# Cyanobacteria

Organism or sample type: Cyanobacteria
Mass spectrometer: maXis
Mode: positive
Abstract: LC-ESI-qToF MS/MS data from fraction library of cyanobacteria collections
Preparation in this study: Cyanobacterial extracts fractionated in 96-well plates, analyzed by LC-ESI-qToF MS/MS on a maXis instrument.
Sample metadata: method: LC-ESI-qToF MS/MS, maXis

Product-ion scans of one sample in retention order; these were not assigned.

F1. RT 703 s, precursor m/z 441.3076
# Big peaks [30-100%]
158.955	200.109	299.803	353.219	371.159	375.177	385.290	398.988	399.247	401.006	403.229	438.238	438.505	438.705	439.244	439.327	439.504

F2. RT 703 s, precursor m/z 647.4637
# Big peaks [30-100%]
175.031	189.088	226.953	229.071	237.062	256.023	265.963	294.940	313.171	325.056	346.319	362.931	388.857	394.208	401.939	423.197	445.090	447.907	510.298	535.325	536.329	594.925	603.435	610.348	644.359	645.357	645.388	645.485

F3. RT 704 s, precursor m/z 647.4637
# Big peaks [30-100%]
226.951	430.913	535.320	645.377
# Mid-size peaks [10-30%]
107.967	158.969	180.106	221.161	227.078	257.094	260.899	265.967	284.917	322.291	349.169	362.984	379.909	388.861	424.192	478.137	481.265	508.806	511.899	536.322	577.553	644.462	644.634	645.318

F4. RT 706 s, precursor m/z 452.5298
# Big peaks [30-100%]
107.012	181.964	216.920	226.954	228.264	242.302	314.963	318.927	340.961	379.037	393.213	394.220	413.263	449.045	449.264	450.298	450.387

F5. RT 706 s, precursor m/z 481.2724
# Big peaks [30-100%]
139.145	188.101	200.949	226.952	228.233	240.272	242.916	254.281	256.264	258.270	278.151	279.195	284.292	293.128	371.182	375.215	441.289	441.348	442.303	447.275	463.232	478.320	478.389	478.526	478.763	479.171	479.241	479.356

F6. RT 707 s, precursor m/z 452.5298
# Big peaks [30-100%]
142.131	200.092	200.199	200.861	228.271	242.287	290.178	320.865	329.181	355.268	393.478	394.214	412.987	413.262	419.247	420.233	442.281	449.754	450.311	450.493	450.881

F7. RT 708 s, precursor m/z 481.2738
# Big peaks [30-100%]
441.295
# Mid-size peaks [10-30%]
97.109	122.095	149.020	158.961	226.950	256.261	258.279	295.313	323.107	326.331	330.041	352.804	359.131	373.206	390.979	412.312	436.075	442.302	442.337	461.299	464.472	469.913	478.529	478.729	479.372
# Small peaks [0-10%]
254.286

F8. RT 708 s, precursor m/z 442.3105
# Big peaks [30-100%]
126.972	129.986	259.121	275.116	286.316	309.983	349.868	372.245	375.042	399.240	406.232	435.875	439.328	439.506	440.276	440.763

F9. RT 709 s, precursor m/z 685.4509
# Big peaks [30-100%]
683.433
# Mid-size peaks [10-30%]
226.948	430.915
# Small peaks [0-10%]
150.125	208.032	210.225	233.119	241.093	265.958	265.987	271.158	272.091	311.297	349.853	429.104	437.235	447.911	466.554	495.574	498.900	513.968	515.305	522.600	566.915	601.271	646.449	683.198	683.531

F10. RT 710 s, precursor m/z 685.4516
# Big peaks [30-100%]
683.431
# Mid-size peaks [10-30%]
226.951
# Small peaks [0-10%]
150.127	165.010	168.074	174.131	243.946	253.076	265.959	326.989	333.946	362.931	412.860	432.082	494.563	495.282	495.574	542.170	566.932	605.891	663.845	669.801	675.686	682.399	682.599	683.272	683.522

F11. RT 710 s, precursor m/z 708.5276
# Big peaks [30-100%]
495.266	551.326	552.328	607.395	663.449	664.455
# Mid-size peaks [10-30%]
312.298	439.206	440.207	496.269	553.345	665.444	705.521
# Small peaks [0-10%]
135.010	197.974	300.999	335.067	336.924	353.342	362.931	384.149	430.912	496.341	496.505	569.323	608.399	672.281	704.801

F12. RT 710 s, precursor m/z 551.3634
# Big peaks [30-100%]
195.057	200.109	214.902	224.990	226.952	243.944	264.263	283.320	362.923	381.315	406.220	426.121	430.920	481.105	481.265	481.323	482.292	483.274	498.582	510.311	519.319	548.600	548.849	549.862
# Mid-size peaks [10-30%]
159.137	417.907	464.531	469.201

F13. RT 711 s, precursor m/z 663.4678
# Big peaks [30-100%]
439.202	495.265	496.269
# Mid-size peaks [10-30%]
226.951	327.080	329.069	362.930	383.142	401.960	430.908	439.039	440.202	456.949	481.298	491.260	497.262	498.894	551.325	552.321	607.388	608.394	609.387	634.874	661.347	661.498
# Small peaks [0-10%]
256.912	361.231	460.923

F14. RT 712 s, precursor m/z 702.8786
# Big peaks [30-100%]
158.964	226.950	362.926	430.913	495.267
# Mid-size peaks [10-30%]
294.938	439.204	566.883	663.451	685.434	699.399
# Small peaks [0-10%]
123.100	125.100	158.019	158.989	185.889	281.925	285.055	297.005	315.062	430.231	498.901	499.905	551.325	592.396	634.877	639.541	700.596

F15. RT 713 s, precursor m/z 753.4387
# Big peaks [30-100%]
685.434	686.437
# Mid-size peaks [10-30%]
687.440
# Small peaks [0-10%]
94.067	94.091	158.966	205.083	208.891	226.951	234.077	239.932	281.003	283.276	337.238	419.246	430.905	447.953	495.271	535.333	553.367	595.250	627.483	683.419	685.576	686.515	689.684	749.643	750.514

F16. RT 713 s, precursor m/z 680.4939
# Big peaks [30-100%]
439.201	495.264	496.265	551.329	663.451	664.457
# Mid-size peaks [10-30%]
497.269	552.330	665.455
# Small peaks [0-10%]
213.144	346.941	383.145	435.082	440.207	441.205	464.870	487.122	498.898	541.447	607.389	609.394	613.348	661.452	673.928	677.447	677.494	678.422	678.470

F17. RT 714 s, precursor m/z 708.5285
# Big peaks [30-100%]
495.266	663.453	664.454
# Mid-size peaks [10-30%]
439.203	496.268	551.327	552.330	607.388
# Small peaks [0-10%]
226.951	265.962	363.177	383.138	440.207	495.197	497.273	498.276	553.330	608.394	609.394	663.715	664.556	665.458	666.459	705.522

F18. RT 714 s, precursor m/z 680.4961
# Big peaks [30-100%]
495.265	551.327	663.454	664.457
# Mid-size peaks [10-30%]
439.203	440.206	496.266	552.327	553.337	607.388	665.458
# Small peaks [0-10%]
136.006	184.888	248.218	270.969	328.192	362.930	383.136	399.302	495.153	497.267	580.877	607.485	608.093	608.380	613.340	677.462	678.477

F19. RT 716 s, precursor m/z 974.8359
# Big peaks [30-100%]
226.953
# Mid-size peaks [10-30%]
294.940	309.123	311.183	315.103	316.101	362.926	430.916	702.863	770.842	838.825
# Small peaks [0-10%]
158.965	174.936	227.958	310.130	312.773	314.216	361.174	378.895	404.933	413.889	498.903	566.884	644.401	685.434	686.423	809.851	909.786

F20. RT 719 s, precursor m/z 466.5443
# Big peaks [30-100%]
111.121	158.966	226.951	242.282	265.962	286.902	294.312	294.940	339.713	463.232	463.274	463.773	464.287	464.793
# Mid-size peaks [10-30%]
129.987	170.996	181.120	227.129	251.054	260.122	283.176	294.172	341.171	349.191	383.156	443.189	464.394	464.480

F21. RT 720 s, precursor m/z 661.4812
# Big peaks [30-100%]
91.979	122.099	158.963	179.062	197.080	226.956	243.084	252.872	253.875	294.932	305.161	311.314	315.178	327.079	377.187	388.852	392.937	437.219	439.205	489.299	491.254	495.263	496.259	537.287	549.337	552.335	556.872	659.477

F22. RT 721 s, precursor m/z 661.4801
# Big peaks [30-100%]
161.061	179.067	225.075	226.950	377.193	549.336	658.372
# Mid-size peaks [10-30%]
122.099	125.111	163.075	207.064	213.022	221.976	243.090	320.871	321.049	362.922	439.206	459.296	528.855	546.400	550.339	592.800	595.379	657.367	658.506	659.369	659.494

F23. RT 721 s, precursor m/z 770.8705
# Big peaks [30-100%]
226.951	430.918	498.900
# Mid-size peaks [10-30%]
158.965	228.952	294.941	362.926	566.885	634.875
# Small peaks [0-10%]
108.079	128.152	129.988	159.967	181.986	216.920	282.109	335.286	441.245	486.112	488.132	499.916	568.883	635.859	636.892	674.843	677.959	701.403	760.970

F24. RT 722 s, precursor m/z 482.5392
# Big peaks [30-100%]
158.964	226.245	255.287	257.270	294.957	310.356	355.234	359.139	394.445	415.194	418.159	423.227	441.294	442.306	464.512
# Mid-size peaks [10-30%]
155.061	258.273	265.964	277.100	282.311	283.179	313.217	318.352	411.738	413.189	474.280	480.512	480.730

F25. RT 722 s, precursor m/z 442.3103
# Big peaks [30-100%]
219.168	226.947	236.983	261.131	275.109	315.156	317.085	368.194	399.986	435.231	439.263	439.331	439.502

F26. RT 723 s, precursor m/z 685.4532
# Big peaks [30-100%]
683.433
# Mid-size peaks [10-30%]
226.951	271.071
# Small peaks [0-10%]
150.130	170.095	201.172	225.072	256.963	354.979	362.925	377.180	379.919	443.302	490.770	496.296	522.586	524.598	534.854	566.875	597.330	601.286	613.336	614.361	615.526	634.432	682.372	682.729	683.549

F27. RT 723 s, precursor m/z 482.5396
# Big peaks [30-100%]
254.283	258.279	419.251	441.293	442.291	444.338	464.511	465.514	480.289	480.751	480.812
# Mid-size peaks [10-30%]
195.121	240.268	243.941	254.236	254.313	255.278	256.265	259.115	265.956	331.669	347.171	409.065	443.297	472.068	475.295	479.478	480.514

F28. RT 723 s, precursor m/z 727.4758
# Big peaks [30-100%]
685.433	686.436
# Mid-size peaks [10-30%]
226.953	336.982	661.455	687.450
# Small peaks [0-10%]
161.096	197.980	226.976	254.236	320.859	385.215	389.850	419.222	423.241	426.951	429.801	460.307	469.952	531.298	545.325	558.251	601.445	601.564	658.370	686.744	688.435	691.420

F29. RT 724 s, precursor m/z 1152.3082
# Big peaks [30-100%]
177.037	226.951	244.927	262.099	267.999	336.918	355.076	357.059	359.025	362.929	367.880	377.215	401.933	430.905	494.557	498.897	554.979	634.870	698.981	722.581	825.970	941.825	979.787	1000.779	1086.241	1115.785	1149.268	1150.232

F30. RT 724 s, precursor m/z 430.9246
# Big peaks [30-100%]
226.951
# Mid-size peaks [10-30%]
158.964	429.314
# Small peaks [0-10%]
120.998	134.022	159.969	160.967	222.169	227.951	228.957	287.145	294.940	311.293	362.922	387.237	415.252	428.286	428.754	429.171	429.236

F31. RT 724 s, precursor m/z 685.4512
# Big peaks [30-100%]
683.432
# Mid-size peaks [10-30%]
226.951
# Small peaks [0-10%]
150.127	155.068	158.967	161.050	177.117	197.052	197.902	219.174	243.115	260.122	271.070	352.232	373.928	420.829	422.934	427.288	430.928	474.969	510.792	522.590	576.435	620.414	634.076	644.340	683.344	683.577

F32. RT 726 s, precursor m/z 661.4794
# Big peaks [30-100%]
122.096	189.055	207.066	225.076	226.952	252.874	362.922	377.185	489.318	490.334	602.454	607.414	654.443	658.504	659.366	659.426	659.507
# Mid-size peaks [10-30%]
149.051	184.889	197.082	198.123	267.098	379.192	427.423	491.321	549.334	601.433	645.943

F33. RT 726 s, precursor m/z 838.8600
# Big peaks [30-100%]
226.951	265.964	362.924	430.910	566.891	770.855
# Mid-size peaks [10-30%]
156.995	158.964	309.767	320.208	326.072	347.330	431.916	437.243	498.908	566.989	595.808	605.901	615.328	634.870	673.883	702.863	703.859	771.493	772.472	835.054
# Small peaks [0-10%]
227.955	504.939

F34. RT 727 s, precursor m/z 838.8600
# Big peaks [30-100%]
226.951	430.910
# Mid-size peaks [10-30%]
158.964	362.925	566.891	634.880	702.859	771.485
# Small peaks [0-10%]
167.066	193.047	197.976	200.951	201.053	275.172	304.967	325.113	360.906	401.939	463.194	495.569	498.913	566.989	567.909	643.109	670.418	674.895	703.535	772.508

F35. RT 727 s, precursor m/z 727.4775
# Big peaks [30-100%]
685.436
# Mid-size peaks [10-30%]
158.961	226.953	242.925	320.863	430.906	592.823	661.461	686.437	687.437	725.643
# Small peaks [0-10%]
133.088	137.015	165.022	171.064	204.237	310.195	362.927	367.346	420.890	441.298	507.317	521.949	523.961	559.352	566.885	664.506	712.644

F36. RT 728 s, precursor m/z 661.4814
# Big peaks [30-100%]
123.100	133.083	158.962	175.080	189.241	217.102	225.076	226.080	226.953	252.874	254.887	265.967	321.310	337.366	377.201	379.196	392.936	403.249	430.906	456.846	547.367	549.341	566.904	595.381	657.354	658.372	658.499	659.510

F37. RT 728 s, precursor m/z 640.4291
# Big peaks [30-100%]
108.079	168.076	197.979	226.953	232.126	265.946	268.971	283.263	294.933	311.291	369.233	371.148	394.430	439.297	462.261	504.944	508.232	520.596	520.817	521.226	553.297	570.306	571.344	637.396	637.463	638.464	638.587	638.675

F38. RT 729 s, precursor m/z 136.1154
# Big peaks [30-100%]
121.089	136.112
# Mid-size peaks [10-30%]
107.072	120.081
# Small peaks [0-10%]
99.056	106.066	122.089	134.102

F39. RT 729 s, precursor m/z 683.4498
# Big peaks [30-100%]
156.079	158.963	216.923	225.074	226.950	233.074	284.897	291.981	294.944	311.292	325.271	332.192	353.825	449.252	460.940	466.528	546.362	575.356	598.366	613.346	626.856	664.825	669.672	679.477	680.393	680.663	681.437	681.568

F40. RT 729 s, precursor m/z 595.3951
# Big peaks [30-100%]
120.985	156.091	158.960	175.099	197.228	226.952	254.284	268.299	282.313	282.955	283.317	294.944	296.334	349.265	363.936	375.192	392.945	469.141	482.525	511.193	513.544	525.286	526.286	558.556	559.564	591.396	593.381	593.625

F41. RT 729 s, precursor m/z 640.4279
# Big peaks [30-100%]
90.976	108.081	158.964	165.015	165.158	175.030	226.955	228.951	283.258	295.949	311.292	335.384	352.838	362.927	379.922	405.126	431.933	437.335	486.303	499.365	515.278	520.659	569.327	637.393	637.956	638.308	638.447	638.616

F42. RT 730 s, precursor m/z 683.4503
# Big peaks [30-100%]
122.102	158.964	187.052	197.122	198.967	220.029	226.949	251.187	256.970	297.279	297.945	362.924	430.908	439.214	451.220	461.188	482.918	517.290	518.345	523.599	562.874	614.440	616.361	663.443	676.079	680.713	681.374	681.452

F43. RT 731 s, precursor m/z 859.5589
# Big peaks [30-100%]
226.953	227.955	265.967	362.924	430.913	855.670
# Mid-size peaks [10-30%]
131.993	153.188	191.174	193.121	209.046	242.932	283.263	285.068	302.857	309.215	393.087	401.930	427.301	431.945	441.291	458.955	466.529	563.252	607.250	717.508	769.830	858.008

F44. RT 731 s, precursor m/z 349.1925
# Big peaks [30-100%]
129.988	178.157	197.197	205.132	220.792	271.130	346.293	347.127	347.261
# Mid-size peaks [10-30%]
164.928

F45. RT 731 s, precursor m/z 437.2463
# Big peaks [30-100%]
171.005	172.112	185.081	231.052	252.877	284.286	320.864	322.860	322.921	361.269	369.226	399.311	406.216	434.282	434.780	435.219	435.282

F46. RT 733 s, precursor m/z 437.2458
# Big peaks [30-100%]
184.889	191.978	232.976	240.277	252.880	266.253	273.113	285.091	300.969	305.203	310.349	320.867	371.165	421.458	434.289	435.221	435.281	435.384

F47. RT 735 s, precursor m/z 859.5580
# Big peaks [30-100%]
226.949	362.926	441.309
# Mid-size peaks [10-30%]
158.961	217.084	223.021	227.955	243.947	294.940	309.190	347.215	401.932	430.911	437.235	446.913	456.830	459.266	466.542	467.531	523.623	579.602	585.053	592.882	624.849	688.440	719.837	774.973	857.471

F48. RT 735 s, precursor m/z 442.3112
# Big peaks [30-100%]
217.131	243.282	249.071	249.181	275.113	308.106	315.171	397.165	439.229	439.320	439.500	440.454	442.305
# Mid-size peaks [10-30%]
226.952	265.160	273.063	311.286	394.311	395.363	399.230	438.113	439.261	440.240

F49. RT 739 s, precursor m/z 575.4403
# Big peaks [30-100%]
300.979	349.187	351.169	437.229	447.183	463.305	464.305	573.343
# Mid-size peaks [10-30%]
121.070	226.947	232.979	234.955	252.270	284.299	304.969	367.198	371.161	403.193	407.182	408.196	409.109	438.960	441.304	445.493	507.317	540.369	572.319	573.853

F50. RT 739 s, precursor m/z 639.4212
# Big peaks [30-100%]
121.961	135.003	158.963	200.951	226.950	228.129	262.116	265.960	268.958	309.131	364.932	378.902	436.944	520.583	569.315	575.417	586.860	587.328	626.900	637.562
# Mid-size peaks [10-30%]
282.317	283.270	379.922	434.937	437.144	529.039	576.425	606.406

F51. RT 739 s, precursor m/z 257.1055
# Big peaks [30-100%]
133.092	187.055	198.109	213.129	255.194
